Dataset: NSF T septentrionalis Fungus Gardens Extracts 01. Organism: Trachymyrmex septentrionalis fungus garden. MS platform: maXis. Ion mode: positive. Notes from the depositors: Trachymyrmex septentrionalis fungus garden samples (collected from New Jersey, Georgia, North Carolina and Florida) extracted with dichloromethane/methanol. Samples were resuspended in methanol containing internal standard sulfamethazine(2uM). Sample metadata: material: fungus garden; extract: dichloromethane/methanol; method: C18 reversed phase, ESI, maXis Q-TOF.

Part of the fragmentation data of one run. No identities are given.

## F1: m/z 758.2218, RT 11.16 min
strong (>30%): 184.0731 239.0957 281.0504 299.0623 359.0282 415.0372
medium (5-30%): 221.0847 225.0437 226.0431 283.0363 300.0606 301.0611 326.9631 341.0150 342.0184 344.9767 345.9774 355.0686 356.0703 360.0367 361.0280 416.0363 417.0339 429.0873 475.0058 503.1112 639.4977 640.4966

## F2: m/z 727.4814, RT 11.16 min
strong (>30%): 727.4819
medium (5-30%): 706.4982
weak (<5%): 198.0836 243.1021 276.2664 283.2634 352.9078 384.2332 390.2409 401.2017 453.2149 455.2327 554.6824 579.3601 579.4164 580.3687 581.3701 583.4720 616.4828 640.5428 688.3719 690.6954 707.5041 708.5111 709.5095 709.6132 724.4877 725.4658

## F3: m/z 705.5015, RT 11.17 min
strong (>30%): 579.3593 705.5020
medium (5-30%): 190.1174 207.0243 277.1611 286.1427 299.0556 304.1566 322.1670 327.0771 350.1556 434.2882 435.2906 453.2198 454.2195 455.2135 462.2822 463.3401 562.5085 565.3533 577.3585 580.3655 581.3653 593.3912 639.5011 640.5038 691.4906 703.5007

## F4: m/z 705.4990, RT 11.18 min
strong (>30%): 453.2161 579.3557 580.3615 705.4991
medium (5-30%): 190.1207 228.1079 234.0916 237.9381 245.1210 258.1484 286.1423 304.1497 305.1515 322.1664 327.0771 328.0745 350.1581 377.3172 434.2906 454.2176 462.2799 561.4843 565.3515 578.3239 581.3623 639.4851 703.4822 703.5101

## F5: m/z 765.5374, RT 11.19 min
strong (>30%): 579.3535 621.4846 622.4843 705.4969 706.5075 765.5352
medium (5-30%): 215.1672 226.0458 227.0213 274.2544 285.0361 286.0502 299.0528 301.0686 328.9725 356.0658 360.2626 361.0237 362.0178 453.2176 580.3632 581.3650 599.4975 600.5085 627.5312 719.4661 727.4700 763.8762

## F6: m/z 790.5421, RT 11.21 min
strong (>30%): 575.5031 576.5045
medium (5-30%): 184.0743 221.1885 236.1680 245.2240 315.3155 411.2525 577.5004 607.4680 612.7877 706.5015 729.4808 732.4522 736.2231 787.5770 790.5434
weak (<5%): 239.2482 313.2798 338.2735 378.2944 483.3697 575.6447 609.4775 664.4906 678.4489 723.4599 727.4945

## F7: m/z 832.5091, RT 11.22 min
strong (>30%): 236.0305 832.5083
medium (5-30%): 251.2331 291.1502 299.0548 339.1808 407.3453 415.2360 453.2142 461.2043 506.4058 509.0801 571.3199 575.5223 577.2672 580.3558 580.3912 599.4985 600.4988 601.5154 623.5037 632.2390 697.5593 705.4979 706.4998 722.9714 749.4879 776.4283

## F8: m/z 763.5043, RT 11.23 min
strong (>30%): 184.0754 300.0624 579.3624 580.3649 621.4806 705.4939 706.5091 719.4623
medium (5-30%): 225.0418 241.1058 297.2798 299.0547 299.0805 301.0598 341.0179 342.0313 344.9664 355.0780 365.1930 433.0829 453.2147 599.5103 622.4861 623.4981 625.5073 639.5190 640.4943 720.4814

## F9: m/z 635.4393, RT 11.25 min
strong (>30%): 620.4101 635.4400
medium (5-30%): 184.8858 257.2234 284.2577 299.0542 307.1072 323.2457 343.3581 349.2045 352.3168 386.3540 417.2874 434.9334 464.9832 501.4109 577.0994 578.3777 579.3567 609.9689 621.4263 633.5054 633.5651

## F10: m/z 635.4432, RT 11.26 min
strong (>30%): 635.4379
medium (5-30%): 243.0812 243.1349 283.2539 310.3020 342.2373 383.1357 410.3513 421.3483 436.9854 487.3392 509.2739 535.4750 572.4982 579.3724 597.3892 606.4050 617.5469 620.4553 620.6277 632.4223
weak (<5%): 621.4153

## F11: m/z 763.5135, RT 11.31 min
strong (>30%): 579.3568 580.3581 621.4805 705.4979 706.5031
medium (5-30%): 184.0762 233.1631 380.2511 439.2184 439.2992 453.2427 487.8106 551.3141 582.3861 621.3933 622.4849 623.4824 641.4272 662.3061 664.3107 706.2994 719.4169 719.4774 720.4684 723.3185 723.4816 725.4902 761.5294

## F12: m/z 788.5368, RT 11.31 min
strong (>30%): 184.0732 575.5003 576.5096 607.3935 727.4826
medium (5-30%): 185.0782 197.1301 239.2437 263.2316 313.2782 338.2972 341.3071 375.7728 439.1945 440.2222 465.2464 495.2690 495.4345 551.3295 663.4628 664.4454 686.4603 706.5025 728.4763 730.4958 733.5590 784.4724 784.5970

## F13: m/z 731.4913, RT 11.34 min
strong (>30%): 686.4344 687.4423 727.4813 728.4830 729.4842
medium (5-30%): 439.2003 440.1995 495.2766 551.3312 552.3270 607.3989 608.3919 647.4223 648.4154 663.4541 664.3170 667.3018 685.4564 687.5250 687.7227 691.4102 691.9429 692.4305 693.4016 720.3754 721.3698 722.3644 731.4957

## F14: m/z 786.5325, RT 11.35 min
strong (>30%): 184.0755 495.2614 551.3258 607.3921 608.3969
medium (5-30%): 185.0829 325.2076 440.2045 537.3131 552.3286 553.3339 575.4995 576.5071 609.3871 663.4581 664.4492 665.4660 727.4921 784.5832
weak (<5%): 185.1057 231.1009 319.2567 439.2066 496.2590 559.5370 608.1815 664.1906 736.5420

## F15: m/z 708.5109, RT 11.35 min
strong (>30%): 495.2625 551.3326 552.3295 579.3569 607.3895 608.3929 663.4495 705.5037
medium (5-30%): 272.0580 327.0730 329.0782 453.2349 454.2248 496.2705 553.3362 580.3701 581.3683 609.4012 648.3134 649.3441 664.4547 665.4695 687.4360 687.4966 690.4279 692.9195 704.3820 706.4995

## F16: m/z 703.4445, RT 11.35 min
strong (>30%): 579.3571 685.4357 686.4398
medium (5-30%): 225.2211 249.1250 327.0751 453.2197 551.3255 561.4907 580.3576 663.4447 687.4385 701.4067
weak (<5%): 338.2747 361.1828 378.1925 389.2493 454.2243 495.2950 563.4908 647.7043 674.0050 686.6888 688.5679 703.4464

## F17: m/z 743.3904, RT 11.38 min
strong (>30%): 685.4314
medium (5-30%): 464.3016 551.3419 563.3823 599.5024 607.3859 631.5958 686.4412 687.4554 705.5055
weak (<5%): 236.1711 269.2414 307.2776 326.3132 337.2709 338.2656 351.2091 426.3306 439.1985 603.5300 604.5317 608.3909 628.4926 633.4360 661.4510 664.4600 707.4977 741.4942

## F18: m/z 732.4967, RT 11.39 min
strong (>30%): 728.4855 729.4882 730.4905
medium (5-30%): 184.0675 261.1478 423.3782 467.2528 495.2607 551.3342 552.3420 553.3196 559.5125 566.1849 589.5587 607.3907 619.4124 647.4263 664.3411 666.3051 673.3940 687.4567 688.4360 689.4655 704.3432 730.5347
weak (<5%): 474.2905 643.2760 721.3918

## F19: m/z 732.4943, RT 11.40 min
strong (>30%): 728.4860 729.4857
medium (5-30%): 207.2094 225.1795 291.2251 307.1476 307.1870 405.1630 448.2860 496.2521 498.3819 551.3226 552.3300 607.3943 619.4041 647.4234 648.4114 662.5554 665.4774 686.4342 687.4270 688.4446 704.3765 720.3940 730.4850 730.5277 730.5803 730.8897

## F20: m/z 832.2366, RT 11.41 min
strong (>30%): 299.0635 355.0731 356.0666 359.0259
medium (5-30%): 221.0872 226.0495 239.0927 240.0943 241.0914 281.0511 285.0062 287.0082 300.0642 301.0544 326.9618 328.9663 341.0478 342.0258 344.0105 357.0691 400.9819 401.9866 415.0303 416.0329 417.0177 418.9979 429.0831 706.5037

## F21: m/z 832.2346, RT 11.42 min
strong (>30%): 239.0935 299.0597 355.0667
medium (5-30%): 221.0810 225.0403 240.0963 281.0492 283.0472 285.0065 300.0590 301.0554 326.9687 342.0149 356.0694 357.0673 359.0263 388.1230 400.9883 415.0379 416.0336 417.0228 429.0896 461.9600 489.0458 530.2771 685.4373 706.4905 829.1679

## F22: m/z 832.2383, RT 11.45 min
strong (>30%): 239.0936 299.0621 355.0685 415.0334
medium (5-30%): 221.0826 222.0875 225.0427 241.0865 281.0515 282.0594 285.0114 300.0599 301.0671 341.0176 356.0685 357.0655 359.0300 360.0273 361.0315 373.0858 416.0328 417.0399 429.0871 430.0880 431.0844 503.1098 580.3549 706.5099

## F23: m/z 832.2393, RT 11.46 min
strong (>30%): 239.0959 299.0608 355.0690 356.0682
medium (5-30%): 221.0837 225.0438 240.0972 281.0488 283.0431 286.0093 300.0625 301.0556 303.0189 341.0153 357.0671 359.0279 360.0327 361.0290 373.0848 374.0815 375.0809 415.0348 416.0279 417.0321 418.9947 489.0623 503.1067 705.5056

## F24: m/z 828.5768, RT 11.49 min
strong (>30%): 225.0414 239.0984 299.0595 355.0679
medium (5-30%): 218.9987 221.0769 227.0237 267.0014 281.0511 285.0117 300.0749 341.0228 356.0738 359.0264 360.0190 373.0795 400.9824 415.0388 429.0825 453.2070 490.0411 575.4947 705.5151 706.5015 708.3427 761.4019 770.5801 828.5706

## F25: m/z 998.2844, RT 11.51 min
strong (>30%): 299.0605 355.0655 356.0733 359.0327 371.1013 373.0768 429.0824
medium (5-30%): 225.0400 229.0338 239.0945 281.0509 285.0099 297.0902 300.0804 305.1322 341.0135 357.0674 360.0300 372.1024 374.0886 415.0313 430.0861 430.1162 431.1002 432.0719 445.1218 556.0049 748.4893

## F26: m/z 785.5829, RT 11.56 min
strong (>30%): 184.0730 575.5015 727.4757
medium (5-30%): 184.1064 185.1048 244.1956 250.0317 267.0021 276.0973 297.2501 323.2847 358.0596 436.3296 450.2491 466.3146 468.3173 552.3663 576.5240 596.2357 615.4917 616.4924 705.5025 728.4865 729.4852 730.5393 734.5355 764.5043 780.7210

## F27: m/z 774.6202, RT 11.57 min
strong (>30%): 706.6328 707.6282
medium (5-30%): 184.0713 246.0554 267.9917 281.0582 285.0082 299.0558 355.0736 429.0803 435.3191 453.2136 467.2455 486.3987 542.3096 563.5165 600.3939 603.5350 632.4501 705.5067 706.5090 706.5500 707.7169 708.6248 722.5608 741.4167 746.5726 754.2436

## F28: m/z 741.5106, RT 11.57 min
strong (>30%): 741.5005
medium (5-30%): 227.1337 244.1721 261.1732 303.0857 306.2941 309.1312 333.2336 363.3076 389.2507 453.2298 463.2943 464.2958 476.3341 478.3304 505.3354 595.3832 597.4834 598.4686 599.5001 600.5093 603.5292 616.5173 624.3069 655.4982 706.5132 720.5204 739.5811

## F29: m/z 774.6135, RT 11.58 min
strong (>30%): 706.6284 707.6288
medium (5-30%): 219.1771 225.0320 351.1450 355.0597 356.0633 374.2231 380.3019 385.2249 416.0267 419.0087 440.2296 448.3013 454.2391 466.3144 527.3547 579.3494 613.5593 614.4428 641.5034 648.6325 693.9789 717.4800 758.3295 765.9879 771.7026 773.0419

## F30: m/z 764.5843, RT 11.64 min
strong (>30%): 705.4998 706.6257 707.6359 762.5787
medium (5-30%): 205.2121 283.2495 359.0178 402.9785 453.2171 453.2513 534.2255 579.3646 580.3597 581.3614 606.4622 621.3833 621.4864 622.4794 646.5447 665.3047 706.5021 707.5090 708.6413 727.4972 729.4686 760.5715 762.5011
weak (<5%): 357.1964
